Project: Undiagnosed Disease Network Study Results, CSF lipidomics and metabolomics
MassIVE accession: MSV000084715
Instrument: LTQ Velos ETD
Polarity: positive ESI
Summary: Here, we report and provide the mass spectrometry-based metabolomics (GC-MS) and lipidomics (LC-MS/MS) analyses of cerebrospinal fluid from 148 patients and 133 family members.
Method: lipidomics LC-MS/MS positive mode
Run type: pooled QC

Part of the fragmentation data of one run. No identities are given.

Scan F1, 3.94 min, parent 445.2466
n         Mass      I %
-----------------------------
1         427.287   50
2         428.339   100
3         429.042   4

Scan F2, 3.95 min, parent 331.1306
n         Mass      I %
-----------------------------
1         83.062    10
2         101.070   5
3         175.040   68
4         181.040   6
5         226.994   8
6         231.070   42
7         275.070   100
8         313.195   16

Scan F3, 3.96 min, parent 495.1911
n         Mass      I %
-----------------------------
1         369.162   13
2         439.090   100

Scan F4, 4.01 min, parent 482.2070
n         Mass      I %
-----------------------------
1         425.152   6
2         440.138   10
3         463.256   4
4         464.215   21
5         465.171   100

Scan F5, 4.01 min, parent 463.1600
n         Mass      I %
-----------------------------
1         275.008   17
2         351.040   22
3         407.102   100

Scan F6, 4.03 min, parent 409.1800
n         Mass      I %
-----------------------------
1         117.010   1
2         313.120   4
3         321.030   1
4         331.131   27
5         377.092   26
6         391.107   1
7         409.176   100

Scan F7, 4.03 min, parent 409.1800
n         Mass      I %
-----------------------------
1         331.116   60
2         377.100   100
3         391.244   4

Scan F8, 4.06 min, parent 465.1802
n         Mass      I %
-----------------------------
1         331.117   4
2         387.165   64
3         409.071   44
4         433.119   100

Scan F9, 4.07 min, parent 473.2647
n         Mass      I %
-----------------------------
1         409.092   12
2         417.222   5
3         425.416   26
4         427.390   4
5         455.263   9
6         456.226   7
7         461.762   6
8         467.433   100

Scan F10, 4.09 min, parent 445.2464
n         Mass      I %
-----------------------------
1         313.133   4
2         385.303   8
3         387.129   9
4         413.352   4
5         426.841   9
6         427.499   59
7         428.325   100
8         429.160   19

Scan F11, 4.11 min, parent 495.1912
n         Mass      I %
-----------------------------
1         369.191   12
2         439.099   100
3         495.186   35

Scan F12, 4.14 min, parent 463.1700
n         Mass      I %
-----------------------------
1         275.008   13
2         351.040   21
3         407.102   100
4         463.165   30

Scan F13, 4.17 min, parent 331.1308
n         Mass      I %
-----------------------------
1         83.079    11
2         101.016   5
3         175.025   69
4         181.012   7
5         227.041   9
6         231.064   45
7         275.047   100
8         313.148   10

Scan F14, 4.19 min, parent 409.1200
n         Mass      I %
-----------------------------
1         331.134   62
2         377.080   100

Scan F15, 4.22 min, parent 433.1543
n         Mass      I %
-----------------------------
1         321.047   18
2         347.075   4
3         377.066   100
4         388.186   4

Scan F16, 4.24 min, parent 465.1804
n         Mass      I %
-----------------------------
1         387.156   61
2         409.077   55
3         433.140   100

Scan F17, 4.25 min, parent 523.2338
n         Mass      I %
-----------------------------
1         463.309   8
2         465.197   100
3         466.153   5

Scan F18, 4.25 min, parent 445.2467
n         Mass      I %
-----------------------------
1         209.145   20
2         211.163   15
3         239.260   18
4         255.114   15
5         257.250   14
6         271.250   31
7         277.233   23
8         313.281   22
9         315.683   13
10        359.071   40
11        365.762   27
12        370.286   24
13        371.459   16
14        377.197   17
15        385.062   68
16        402.418   25
17        403.292   32
18        404.288   16
19        426.500   15
20        427.346   67
21        428.466   52
22        429.172   100

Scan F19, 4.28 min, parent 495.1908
n         Mass      I %
-----------------------------
1         369.205   12
2         439.125   100

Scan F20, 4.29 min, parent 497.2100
n         Mass      I %
-----------------------------
1         197.024   13
2         401.214   43
3         419.201   100
4         440.122   6
5         441.117   10
6         447.120   22
7         465.145   58
8         479.177   28

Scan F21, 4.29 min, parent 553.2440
n         Mass      I %
-----------------------------
1         465.282   11
2         466.207   10
3         481.481   5
4         495.172   100
5         505.944   12
6         535.276   7
7         544.091   11

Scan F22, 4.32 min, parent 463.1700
n         Mass      I %
-----------------------------
1         275.008   10
2         351.040   20
3         407.102   100
4         463.165   24

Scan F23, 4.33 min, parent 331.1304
n         Mass      I %
-----------------------------
1         83.060    7
2         101.078   3
3         175.016   41
4         181.040   4
5         227.042   6
6         231.071   29
7         275.047   63
8         313.227   3
9         331.132   100

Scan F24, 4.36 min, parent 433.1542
n         Mass      I %
-----------------------------
1         321.055   22
2         347.121   5
3         377.086   100
4         388.220   4

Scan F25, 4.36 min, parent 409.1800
n         Mass      I %
-----------------------------
1         117.010   1
2         147.021   1
3         165.031   1
4         175.016   1
5         245.094   1
6         313.121   2
7         321.029   1
8         331.131   13
9         351.039   1
10        352.043   3
11        353.045   1
12        377.092   12
13        391.108   1
14        409.176   100

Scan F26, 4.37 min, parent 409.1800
n         Mass      I %
-----------------------------
1         331.129   23
2         352.020   3
3         353.056   3
4         377.074   37
5         391.192   2
6         409.178   100

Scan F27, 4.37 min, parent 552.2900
n         Mass      I %
-----------------------------
1         465.155   100
2         465.774   7
3         494.294   4
4         499.350   5
5         506.360   6
6         534.335   5
7         543.964   32

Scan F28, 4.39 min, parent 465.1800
n         Mass      I %
-----------------------------
1         387.232   63
2         409.157   23
3         433.200   100

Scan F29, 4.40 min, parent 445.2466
n         Mass      I %
-----------------------------
1         121.122   14
2         137.001   15
3         240.771   15
4         267.168   14
5         325.271   12
6         330.285   18
7         332.345   18
8         337.240   12
9         351.166   27
10        353.174   15
11        373.139   12
12        381.354   22
13        385.198   13
14        387.042   9
15        389.128   8
16        397.074   44
17        409.439   15
18        410.242   9
19        413.102   13
20        427.285   100
21        428.277   50
22        429.174   19

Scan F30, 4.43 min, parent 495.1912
n         Mass      I %
-----------------------------
1         369.235   11
2         439.150   100

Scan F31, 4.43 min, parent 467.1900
n         Mass      I %
-----------------------------
1         117.010   5
2         331.130   15
3         332.134   30
4         333.137   71
5         371.189   13
6         377.096   5
7         378.095   14
8         379.098   32
9         387.192   10
10        388.199   7
11        389.200   53
12        411.124   14
13        433.154   7
14        434.158   15
15        435.160   100
16        449.175   5
17        467.186   36

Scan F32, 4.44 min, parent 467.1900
n         Mass      I %
-----------------------------
1         387.256   9
2         388.249   70
3         389.209   36
4         409.164   7
5         410.150   23
6         411.149   12
7         433.323   11
8         434.219   100
9         435.142   59

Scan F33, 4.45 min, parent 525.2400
n         Mass      I %
-----------------------------
1         453.118   6
2         463.507   22
3         465.208   8
4         466.214   16
5         467.255   9
6         469.166   17
7         483.206   10
8         516.373   100

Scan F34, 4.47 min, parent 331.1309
n         Mass      I %
-----------------------------
1         83.070    6
2         101.117   3
3         174.982   43
4         181.023   4
5         226.974   5
6         231.065   27
7         275.033   61
8         313.143   3
9         331.130   100

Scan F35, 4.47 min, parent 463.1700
n         Mass      I %
-----------------------------
1         275.008   11
2         351.040   20
3         407.102   100
4         463.165   29

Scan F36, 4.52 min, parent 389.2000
n         Mass      I %
-----------------------------
1         175.015   10
2         176.019   7
3         177.020   4
4         231.077   4
5         233.083   5
6         276.071   6
7         277.074   8
8         332.134   30
9         333.137   100
10        389.199   12

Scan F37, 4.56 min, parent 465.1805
n         Mass      I %
-----------------------------
1         387.184   68
2         409.078   30
3         433.173   100

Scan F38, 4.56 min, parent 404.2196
n         Mass      I %
-----------------------------
1         169.113   6
2         312.354   11
3         325.091   5
4         327.164   7
5         330.357   5
6         333.256   8
7         340.968   12
8         346.176   5
9         348.174   5
10        349.112   21
11        368.942   21
12        374.135   7
13        386.315   7
14        387.210   100
15        388.115   4
16        399.016   8

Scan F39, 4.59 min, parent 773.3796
n         Mass      I %
-----------------------------
1         175.016   6
2         275.069   6
3         331.131   100
4         387.138   8
5         387.194   32
6         743.304   11

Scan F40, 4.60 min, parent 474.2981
n         Mass      I %
-----------------------------
1         281.203   4
2         387.234   100
3         399.162   5
4         411.235   4
5         439.331   13
6         445.416   4
7         456.251   16
8         457.220   44
9         465.110   5
10        467.796   5

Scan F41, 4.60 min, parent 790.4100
n         Mass      I %
-----------------------------
1         335.376   11
2         367.258   7
3         439.399   7
4         465.348   9
5         553.159   11
6         559.526   10
7         591.418   7
8         605.372   100
9         656.680   8
10        680.469   7
11        700.721   7
12        713.614   13
13        718.230   9
14        723.413   10
15        730.449   15
16        746.845   7
17        760.507   10
18        768.888   18
19        770.373   13
20        772.958   16
21        773.723   65
22        787.146   11

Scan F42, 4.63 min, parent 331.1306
n         Mass      I %
-----------------------------
1         83.070    10
2         174.975   67
3         181.136   6
4         227.061   11
5         231.026   38
6         275.035   100

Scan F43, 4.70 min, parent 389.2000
n         Mass      I %
-----------------------------
1         175.015   4
2         277.073   5
3         332.134   30
4         333.136   100
5         389.199   19

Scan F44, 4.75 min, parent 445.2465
n         Mass      I %
-----------------------------
1         225.245   7
2         237.300   19
3         239.782   7
4         305.280   9
5         313.102   9
6         315.321   13
7         363.201   8
8         382.264   19
9         382.957   8
10        385.212   28
11        387.257   65
12        389.197   26
13        399.337   13
14        403.283   14
15        413.652   15
16        417.251   10
17        427.285   64
18        428.413   60
19        429.140   100
20        433.760   15
21        436.118   11
22        437.080   18

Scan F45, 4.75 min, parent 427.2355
n         Mass      I %
-----------------------------
1         123.108   12
2         185.153   39
3         203.186   13
4         269.250   36
5         287.239   16
6         295.223   12
7         297.236   19
8         315.257   81
9         323.146   9
10        334.056   68
11        334.846   26
12        339.299   17
13        353.234   9
14        365.267   11
15        367.078   47
16        369.173   10
17        371.169   10
18        381.470   13
19        383.375   11
20        391.264   12
21        409.216   100
22        410.386   28

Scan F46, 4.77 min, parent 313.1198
n         Mass      I %
-----------------------------
1         83.045    59
2         175.022   27
3         227.011   9
4         257.051   100
5         295.137   15

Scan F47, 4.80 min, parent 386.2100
n         Mass      I %
-----------------------------
1         256.048   5
2         327.229   5
3         328.246   5
4         331.191   7
5         350.980   11
6         368.274   9
7         369.232   100

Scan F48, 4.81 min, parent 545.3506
n         Mass      I %
-----------------------------
1         371.310   5
2         386.983   5
3         423.500   4
4         451.667   6
5         457.346   4
6         472.512   8
7         478.410   100
8         479.388   7
9         485.194   19
10        486.164   5
11        487.341   8
12        488.258   26
13        489.236   14
14        491.052   7
15        495.343   29
16        503.217   9
17        527.482   20
18        528.447   10
19        536.915   6

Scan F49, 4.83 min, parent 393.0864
n         Mass      I %
-----------------------------
1         337.029   100
2         375.207   4

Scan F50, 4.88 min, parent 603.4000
n         Mass      I %
-----------------------------
1         510.078   88
2         510.904   17
3         536.911   38
4         545.366   100
5         546.844   11
6         585.397   6
7         594.962   16

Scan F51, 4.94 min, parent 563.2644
n         Mass      I %
-----------------------------
1         337.401   7
2         433.242   11
3         451.233   5
4         461.669   5
5         470.657   7
6         487.401   6
7         496.246   5
8         497.286   12
9         503.287   11
10        505.223   16
11        506.561   10
12        507.265   100
13        513.575   7
14        519.150   7
15        520.291   5
16        527.302   7
17        531.176   9
18        535.099   7
19        545.174   40
20        546.162   6
21        553.890   10
22        554.800   6

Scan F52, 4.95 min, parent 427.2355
n         Mass      I %
-----------------------------
1         185.099   10
2         203.138   7
3         269.198   13
4         295.180   6
5         297.235   4
6         315.182   30
7         334.060   100
8         334.790   21
9         339.232   5
10        353.158   4
11        367.237   16
12        369.198   5
13        381.434   4
14        409.244   34
15        410.303   13
16        427.237   44

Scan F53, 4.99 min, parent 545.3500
n         Mass      I %
-----------------------------
1         280.770   5
2         400.746   5
3         445.107   8
4         455.835   5
5         472.962   13
6         478.379   100
7         479.140   12
8         482.655   5
9         485.160   10
10        488.176   86
11        489.149   31
12        491.107   6
13        495.439   28
14        498.769   4
15        527.457   11
16        528.215   7

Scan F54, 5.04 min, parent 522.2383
n         Mass      I %
-----------------------------
1         422.185   19
2         449.173   100
3         466.221   13
4         504.302   9
5         505.252   40

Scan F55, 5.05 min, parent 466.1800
n         Mass      I %
-----------------------------
1         104.107   51
2         184.074   100
3         393.087   11
4         448.283   13

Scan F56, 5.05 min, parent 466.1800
n         Mass      I %
-----------------------------
1         104.056   16
2         184.078   30
3         448.313   100
4         449.129   81

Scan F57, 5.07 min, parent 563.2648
n         Mass      I %
-----------------------------
1         305.689   5
2         341.232   5
3         411.140   5
4         430.028   6
5         432.761   7
6         472.825   5
7         475.367   5
8         476.483   11
9         482.752   5
10        489.428   6
11        496.239   23
12        497.347   9
13        503.196   20
14        505.354   14
15        507.224   100
16        510.260   9
17        517.143   10
18        527.328   8
19        544.718   15
20        545.472   25
21        546.408   5
22        554.424   11

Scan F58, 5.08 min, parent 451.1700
n         Mass      I %
-----------------------------
1         165.031   14
2         175.016   6
3         231.078   7
4         260.993   8
5         261.996   4
6         313.121   5
7         321.029   6
8         331.131   100
9         339.040   12
10        369.183   8
11        377.092   42
12        387.194   55
13        394.090   6
14        395.102   88
15        433.154   50
16        451.164   39

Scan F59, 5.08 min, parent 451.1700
n         Mass      I %
-----------------------------
1         331.170   5
2         387.235   54
3         394.229   18
4         395.135   100
5         433.196   49

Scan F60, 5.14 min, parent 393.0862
n         Mass      I %
-----------------------------
1         337.009   100
2         375.239   7
